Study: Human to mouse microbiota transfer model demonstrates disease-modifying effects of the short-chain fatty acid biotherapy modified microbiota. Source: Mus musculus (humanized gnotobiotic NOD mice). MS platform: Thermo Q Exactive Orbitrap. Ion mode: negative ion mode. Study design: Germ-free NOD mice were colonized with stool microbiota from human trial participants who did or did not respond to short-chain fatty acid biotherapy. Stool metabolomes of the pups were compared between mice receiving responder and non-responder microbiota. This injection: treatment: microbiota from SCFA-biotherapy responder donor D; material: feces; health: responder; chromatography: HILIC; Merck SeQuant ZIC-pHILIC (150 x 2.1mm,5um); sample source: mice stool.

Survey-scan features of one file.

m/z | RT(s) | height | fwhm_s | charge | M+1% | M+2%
370.1133 | 650 | 1.1e7 | 12 | 1 | 18 | -
227.0227 | 651 | 5.0e7 | 24 | - | - | -
228.0272 | 651 | 1.5e7 | 18 | - | - | -
413.0981 | 651 | 1.0e7 | 11 | 1 | 22 | -
269.0658 | 651 | 6.1e6 | 19 | 1 | 14 | -
306.0729 | 651 | 5.7e6 | 15 | - | - | -
267.0730 | 652 | 9.7e7 | 15 | 1 | 11 | 1
474.1248 | 652 | 4.1e6 | 13 | - | - | -
305.0696 | 653 | 4.3e7 | 16 | - | - | -
266.0890 | 653 | 3.7e7 | 16 | 1 | 9 | -
135.0309 | 653 | 1.6e7 | 15 | 1 | 5 | -
191.0016 | 653 | 1.1e7 | 15 | 1 | 7 | 8
245.0484 | 653 | 7.8e6 | 15 | 1 | 14 | -
152.0309 | 654 | 2.2e7 | 15 | 2 | 18 | -
217.1078 | 658 | 6.2e6 | 15 | 1 | 12 | -
226.0354 | 659 | 2.8e7 | 17 | 1 | 8 | 1
183.0295 | 659 | 7.7e6 | 19 | 1 | 9 | -
241.1078 | 662 | 1.9e7 | 14 | 1 | 13 | -
286.0923 | 662 | 8.3e6 | 28 | 1 | 15 | -
159.0772 | 665 | 9.8e6 | 15 | 1 | 7 | -
203.0559 | 665 | 4.0e6 | 21 | - | - | -
174.0769 | 666 | 3.5e6 | 15 | - | - | -
206.0818 | 669 | 5.3e6 | 15 | 1 | 16 | -
229.0714 | 671 | 7.8e6 | 22 | 1 | 12 | 3
119.0348 | 671 | 6.2e6 | 23 | 1 | 5 | -
149.0718 | 671 | 5.0e6 | 15 | 1 | 9 | -
260.0770 | 671 | 3.9e6 | 28 | 1 | 11 | -
287.1245 | 672 | 7.9e6 | 20 | 1 | 13 | -
247.1184 | 673 | 9.1e6 | 16 | 1 | 13 | 3
244.0493 | 675 | 3.9e6 | 15 | 1 | 8 | -
187.0973 | 676 | 1.2e7 | 14 | 1 | 10 | -
158.0456 | 678 | 5.0e7 | 21 | 1 | 7 | 1
289.0925 | 680 | 4.5e6 | 19 | - | - | -
148.0436 | 683 | 7.1e6 | 15 | - | - | -
201.0514 | 683 | 3.4e6 | 15 | 1 | 9 | -
155.0460 | 687 | 8.4e6 | 13 | 1 | 7 | -
239.0922 | 688 | 4.6e6 | 39 | 1 | 15 | -
172.0977 | 688 | 3.8e6 | 37 | - | - | -
221.0664 | 690 | 4.3e6 | 27 | 1 | 8 | -
217.0715 | 691 | 7.5e6 | 22 | 1 | 9 | -
124.9912 | 696 | 2.8e7 | 13 | 1 | 2 | 5
203.0825 | 696 | 5.9e6 | 18 | 1 | 20 | -
242.0779 | 697 | 8.7e6 | 54 | 1 | 10 | -
128.0351 | 700 | 3.8e6 | 18 | 1 | 6 | -
283.0781 | 700 | 3.6e6 | 15 | - | - | -
215.0560 | 700 | 3.4e6 | 18 | 1 | 11 | -
205.0714 | 702 | 4.1e6 | 33 | - | - | -
182.0457 | 705 | 1.5e7 | 17 | - | - | -
211.0279 | 707 | 4.4e6 | 15 | 1 | 9 | -
307.0852 | 708 | 3.7e6 | 18 | 1 | 12 | 7
151.0259 | 709 | 1.1e7 | 15 | 1 | 5 | -
177.0401 | 713 | 6.7e6 | 19 | 1 | 8 | -
290.0877 | 717 | 7.0e7 | 20 | 1 | 13 | 2
299.0995 | 717 | 3.6e6 | 27 | 1 | 19 | -
137.0605 | 719 | 5.7e7 | 15 | 1 | 9 | -
181.0503 | 720 | 7.7e7 | 15 | 1 | 10 | 1
203.0322 | 721 | 6.5e6 | 15 | - | - | -
179.0558 | 726 | 6.1e7 | 19 | 1 | 7 | -
255.1346 | 729 | 3.8e6 | 15 | 1 | 12 | -
244.0458 | 729 | 3.5e6 | 14 | 1 | 7 | -
301.1036 | 730 | 2.3e7 | 20 | - | - | -
149.0452 | 733 | 1.0e8 | 19 | - | - | -
197.0122 | 735 | 1.6e7 | 15 | 1 | 6 | 5
323.0993 | 736 | 8.0e6 | 24 | 1 | 15 | -
150.0485 | 736 | 6.3e6 | 19 | - | - | -
387.0595 | 736 | 2.1e7 | 57 | - | - | -
294.0839 | 736 | 9.6e6 | 22 | 1 | 12 | -
105.0191 | 740 | 1.4e7 | 11 | 1 | 4 | -
116.0715 | 741 | 1.1e7 | 16 | 1 | 7 | -
165.0401 | 746 | 9.1e6 | 15 | 1 | 5 | -
254.0665 | 747 | 2.3e7 | 28 | 1 | 12 | 1
263.0557 | 747 | 5.1e6 | 16 | 1 | 19 | -
150.0419 | 747 | 4.3e6 | 16 | - | - | -
171.0408 | 748 | 4.3e6 | 21 | - | - | -
188.9390 | 752 | 4.9e6 | 94 | - | - | -
100.9854 | 755 | 1.2e7 | 152 | - | - | -
227.0227 | 756 | 3.2e7 | 16 | 1 | 7 | 5
222.0402 | 758 | 7.5e6 | 17 | 1 | 12 | -
114.0558 | 759 | 2.8e7 | 15 | 1 | 6 | -
282.0839 | 759 | 5.7e6 | 18 | - | - | -
271.1296 | 760 | 3.6e6 | 17 | 1 | 14 | -
122.9674 | 761 | 4.6e6 | 109 | - | - | -
330.0604 | 762 | 1.2e7 | 15 | - | - | -
228.0622 | 762 | 8.3e6 | 15 | 1 | 7 | -
359.1566 | 762 | 6.0e6 | 22 | 1 | 17 | -
144.9752 | 764 | 5.5e6 | 145 | 1 | 3 | -
245.0428 | 764 | 3.6e6 | 19 | 1 | 7 | -
191.0558 | 765 | 7.6e6 | 24 | 1 | 7 | -
166.9571 | 765 | 3.6e6 | 105 | - | - | -
184.9676 | 766 | 3.7e6 | 108 | - | - | -
221.0663 | 767 | 8.9e6 | 27 | - | - | -
135.0297 | 768 | 1.3e7 | 18 | - | - | -
205.0350 | 771 | 1.0e7 | 15 | 1 | 7 | -
302.0875 | 771 | 4.5e6 | 21 | 1 | 13 | -
167.0129 | 772 | 4.8e6 | 13 | - | - | -
172.0612 | 773 | 5.4e6 | 27 | 1 | 8 | -
217.0462 | 773 | 4.4e6 | 17 | 1 | 7 | -
262.0928 | 774 | 8.8e6 | 31 | 1 | 12 | -
154.0143 | 774 | 3.7e6 | 25 | - | - | -
326.0991 | 776 | 4.1e6 | 16 | - | - | -
303.1193 | 778 | 4.6e6 | 35 | 1 | 14 | -
321.0487 | 782 | 3.8e7 | 15 | 1 | 11 | 2
180.0663 | 782 | 2.6e7 | 17 | 1 | 10 | 1
343.0306 | 782 | 5.1e6 | 15 | 1 | 13 | -
202.0484 | 782 | 5.0e6 | 17 | 1 | 11 | 19
267.0719 | 782 | 3.8e6 | 44 | - | - | -
274.1044 | 788 | 4.9e6 | 22 | 1 | 11 | -
312.0945 | 792 | 4.5e6 | 18 | 1 | 15 | 5
180.9809 | 792 | 3.7e6 | 15 | - | - | -
389.0748 | 796 | 6.0e6 | 24 | 1 | 17 | 6
313.1399 | 799 | 4.1e6 | 16 | 1 | 16 | -
165.0401 | 800 | 2.3e7 | 24 | 1 | 6 | 2
308.0983 | 803 | 1.0e7 | 22 | 1 | 13 | 4
257.1139 | 807 | 3.5e6 | 41 | - | - | -
284.1247 | 813 | 5.3e6 | 16 | 1 | 15 | -
340.1507 | 815 | 6.0e6 | 18 | 1 | 18 | -
302.1353 | 815 | 3.9e6 | 18 | 1 | 16 | -
191.0558 | 821 | 3.4e6 | 29 | 1 | 8 | -
188.0438 | 822 | 1.0e7 | 19 | 1 | 8 | -
122.0722 | 823 | 3.5e7 | 18 | 1 | 7 | -
166.0618 | 823 | 2.3e7 | 18 | 1 | 8 | 1
138.0194 | 824 | 2.8e7 | 29 | 1 | 7 | -
262.0563 | 828 | 1.1e7 | 55 | 1 | 11 | 2
191.0194 | 828 | 7.7e6 | 20 | 1 | 7 | -
230.0124 | 835 | 1.0e7 | 20 | - | - | -
305.1350 | 835 | 9.5e6 | 17 | 1 | 13 | 2
154.0619 | 835 | 6.1e6 | 16 | - | - | -
254.0666 | 846 | 1.2e7 | 27 | 1 | 11 | 2
289.1400 | 855 | 6.3e6 | 16 | 1 | 14 | -
195.0506 | 857 | 1.1e7 | 31 | 1 | 7 | -
188.0560 | 868 | 6.0e7 | 15 | 1 | 7 | 1
257.0662 | 868 | 1.8e7 | 22 | 1 | 12 | -
215.0324 | 870 | 1.8e7 | 19 | 1 | 8 | 30
154.0619 | 870 | 1.4e7 | 18 | 1 | 7 | 2
118.0507 | 870 | 5.0e6 | 16 | - | - | -
227.1144 | 873 | 1.0e7 | 26 | - | - | -
89.0241 | 874 | 5.3e6 | 15 | - | - | -
165.0189 | 874 | 5.0e6 | 20 | - | - | -
161.0452 | 875 | 6.5e6 | 72 | - | - | -
193.0349 | 879 | 7.7e6 | 26 | 1 | 7 | -
89.0241 | 882 | 4.4e6 | 9 | - | - | -
173.0564 | 885 | 3.7e6 | 15 | 1 | 10 | -
200.0560 | 886 | 5.2e6 | 32 | - | - | -
88.0401 | 889 | 4.1e6 | 10 | 1 | 5 | -
130.0507 | 890 | 6.6e6 | 21 | 1 | 6 | -
234.0614 | 891 | 5.4e6 | 20 | 1 | 10 | -
89.0241 | 891 | 3.8e6 | 4 | - | - | -
215.0556 | 891 | 3.6e6 | 19 | - | - | -
146.0455 | 893 | 3.3e8 | 17 | 1 | 5 | 1
128.0350 | 893 | 1.8e7 | 17 | - | - | -
168.0274 | 893 | 1.0e7 | 23 | 1 | 6 | -
102.0558 | 893 | 5.3e6 | 15 | 1 | 8 | -
315.0811 | 893 | 4.7e6 | 14 | 1 | 16 | -
326.1087 | 894 | 3.6e6 | 30 | - | - | -
306.0490 | 895 | 1.8e7 | 14 | 1 | 9 | -
488.1608 | 899 | 1.2e7 | 12 | 1 | 19 | 6
131.0347 | 900 | 4.2e6 | 39 | - | - | -
304.1029 | 900 | 4.0e6 | 54 | - | - | -
174.0404 | 900 | 3.2e7 | 18 | 1 | 7 | -
177.0401 | 900 | 2.3e7 | 25 | 1 | 7 | 1
262.0563 | 900 | 9.2e6 | 19 | - | - | -
359.0613 | 901 | 4.2e6 | 20 | 1 | 16 | -
186.0404 | 902 | 3.2e7 | 21 | 1 | 8 | 2
240.0509 | 903 | 6.6e7 | 19 | 1 | 10 | -
145.0616 | 903 | 1.6e7 | 15 | - | - | -
341.1081 | 904 | 9.9e7 | 16 | 1 | 14 | 3
217.0352 | 906 | 1.4e7 | 21 | 1 | 9 | -
119.0346 | 906 | 4.3e6 | 22 | - | - | -
359.1192 | 906 | 3.5e6 | 13 | 1 | 14 | -
179.0557 | 907 | 1.9e7 | 49 | 1 | 7 | 2
89.0241 | 907 | 7.0e6 | 23 | - | - | -
113.0242 | 907 | 5.5e6 | 51 | 1 | 7 | -
101.0241 | 907 | 4.6e6 | 47 | 1 | 6 | -
226.0353 | 908 | 8.8e6 | 22 | - | - | -
474.1455 | 910 | 4.3e6 | 14 | 1 | 20 | 9
318.1300 | 911 | 3.2e7 | 16 | 1 | 14 | 3
171.0061 | 915 | 6.8e6 | 14 | 1 | 8 | 3
132.0300 | 916 | 5.0e7 | 15 | - | - | -
265.0560 | 916 | 7.3e6 | 16 | - | - | -
253.1189 | 916 | 4.4e6 | 15 | - | - | -
171.0296 | 918 | 4.9e6 | 18 | 1 | 9 | -
142.0507 | 920 | 5.7e6 | 17 | 1 | 8 | -
218.0124 | 920 | 7.7e6 | 16 | - | - | -
305.1349 | 920 | 4.3e6 | 18 | 1 | 15 | -
116.0715 | 921 | 1.5e7 | 15 | 1 | 6 | -
264.0720 | 922 | 8.3e6 | 18 | 1 | 11 | -
217.0825 | 923 | 3.6e6 | 15 | - | - | -
224.0230 | 924 | 5.9e6 | 15 | 1 | 8 | 6
124.0071 | 928 | 9.1e7 | 17 | 1 | 2 | 5
300.0837 | 929 | 3.6e6 | 18 | - | - | -
147.0296 | 930 | 3.1e7 | 27 | 1 | 6 | 1
214.0482 | 930 | 1.6e7 | 14 | 1 | 6 | -
319.1140 | 931 | 8.9e6 | 15 | 1 | 13 | -
117.0191 | 941 | 6.2e7 | 17 | 1 | 5 | -
211.0244 | 942 | 9.6e6 | 18 | 1 | 10 | 2
294.0827 | 943 | 4.7e6 | 19 | 1 | 13 | -
271.0455 | 943 | 3.7e6 | 16 | 1 | 14 | -
346.0552 | 944 | 4.8e6 | 15 | 1 | 13 | 2
162.0769 | 946 | 4.1e6 | 16 | - | - | -
174.0881 | 952 | 7.1e6 | 15 | 1 | 7 | -
104.0351 | 956 | 3.8e6 | 15 | 1 | 4 | -
145.0140 | 976 | 9.4e6 | 16 | 1 | 6 | 1
262.0564 | 983 | 4.5e6 | 17 | 1 | 11 | 2
178.0718 | 989 | 3.7e6 | 15 | - | - | -
175.0245 | 992 | 4.1e6 | 16 | 1 | 7 | -
133.0140 | 1001 | 5.3e7 | 15 | 1 | 5 | 1
115.0034 | 1003 | 7.8e6 | 16 | 1 | 5 | -
160.9491 | 1007 | 8.1e6 | 68 | - | - | -
217.1189 | 1010 | 9.4e6 | 14 | 1 | 10 | 1
139.9753 | 1010 | 3.7e6 | 66 | - | - | -
245.1251 | 1012 | 6.5e6 | 15 | 1 | 9 | -
116.9593 | 1013 | 1.0e7 | 72 | - | - | -
317.1461 | 1026 | 1.3e7 | 16 | 1 | 14 | 2
239.0557 | 1040 | 4.0e6 | 17 | 1 | 12 | -
307.1506 | 1047 | 6.9e6 | 22 | 1 | 14 | -
203.1034 | 1061 | 1.1e7 | 14 | 1 | 8 | 1
241.0115 | 1070 | 8.0e6 | 14 | 1 | 7 | -
335.1566 | 1103 | 9.8e6 | 19 | 1 | 13 | 2
191.0194 | 1111 | 7.0e6 | 29 | 1 | 8 | -
96.9598 | 1115 | 5.2e6 | 10 | - | - | -
96.9598 | 1118 | 8.9e6 | 4 | - | - | -
96.9598 | 1123 | 1.7e7 | 5 | - | - | -
175.0245 | 1126 | 1.2e7 | 16 | 1 | 7 | -
194.9271 | 1126 | 4.2e6 | 8 | - | - | -
96.9599 | 1127 | 1.8e7 | 9 | - | - | -
94.9804 | 1140 | 4.1e6 | 452 | - | - | -
138.9704 | 1142 | 3.0e7 | 15 | 1 | 2 | 5
275.0228 | 1161 | 4.9e6 | 17 | 1 | 11 | 4
445.2407 | 1261 | 4.4e6 | 13 | 1 | 21 | 4
317.1462 | 1293 | 5.0e6 | 18 | 1 | 14 | 3
145.0979 | 1333 | 8.6e6 | 14 | 1 | 7 | -
173.1040 | 1409 | 9.6e6 | 21 | 1 | 7 | 1
90.9712 | 1570 | 3.6e6 | 66 | - | - | -
90.9712 | 1597 | 3.6e6 | 40 | - | - | -
94.9804 | 1630 | 2.8e7 | 12 | 1 | 0 | 4
166.0540 | 1643 | 6.0e6 | 38 | 1 | 7 | 5
255.2325 | 1648 | 2.2e7 | 30 | 1 | 17 | -
227.2012 | 1648 | 8.6e6 | 29 | 1 | 17 | -
451.3279 | 1649 | 1.6e7 | 29 | 1 | 30 | -
225.1604 | 1649 | 1.2e7 | 27 | 1 | 14 | 2
283.2637 | 1649 | 8.9e6 | 28 | 1 | 20 | -
739.4962 | 1649 | 7.0e6 | 29 | 1 | 48 | -
677.4951 | 1649 | 5.6e6 | 31 | 1 | 42 | 11
487.3047 | 1649 | 3.9e6 | 26 | 1 | 26 | 36
513.3281 | 1650 | 1.0e7 | 27 | - | - | -
514.3242 | 1710 | 1.2e7 | 88 | 1 | 28 | -
